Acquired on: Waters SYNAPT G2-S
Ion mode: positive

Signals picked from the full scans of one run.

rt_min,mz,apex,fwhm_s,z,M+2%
17.20,136.0626,4.5e2,33,-,-
17.20,268.0015,4.4e2,37,-,-
17.26,803.2385,1.4e3,78,-,-
17.26,166.1592,1.2e3,111,-,-
17.26,808.7320,9.2e2,232,-,-
17.26,139.9149,5.4e2,32,-,-
17.26,696.6427,4.1e2,29,-,-
17.32,750.5180,1.4e3,123,-,-
17.32,195.1228,1.1e3,99,-,-
17.32,267.9976,9.6e2,115,-,-
17.32,690.1909,9.2e2,32,-,-
17.32,290.1746,7.6e2,126,-,-
17.32,845.6860,7.1e2,41,-,-
17.32,207.1490,5.7e2,237,-,-
17.32,688.5162,5.5e2,66,-,-
17.32,409.2715,5.4e2,41,-,-
17.32,250.1798,5.3e2,106,-,-
17.32,759.5669,5.1e2,17,-,-
17.32,578.1240,5.1e2,57,-,-
17.32,241.2345,4.5e2,62,-,-
17.40,236.1641,7.7e2,54,-,-
17.40,224.1643,7.3e2,205,-,-
17.40,829.6564,7.1e2,29,-,-
17.40,261.1951,6.2e2,70,-,-
17.40,261.1296,5.5e2,50,-,-
17.40,787.6103,5.4e2,101,-,-
17.40,665.4553,5.3e2,45,-,-
17.40,299.0432,5.1e2,45,-,-
17.40,281.0134,4.1e2,33,-,-
17.46,207.1855,8.9e2,94,-,-
17.46,838.7869,7.0e2,57,-,-
17.46,564.3562,6.9e2,220,-,-
17.46,345.9889,6.9e2,69,-,-
17.46,313.3208,6.9e2,168,-,-
17.46,652.1415,5.7e2,29,-,-
17.46,824.7455,5.5e2,98,-,-
17.46,320.2941,4.1e2,33,-,-
17.54,539.1623,1.3e3,168,-,-
17.54,726.2201,8.5e2,29,-,-
17.54,820.7386,8.3e2,91,-,-
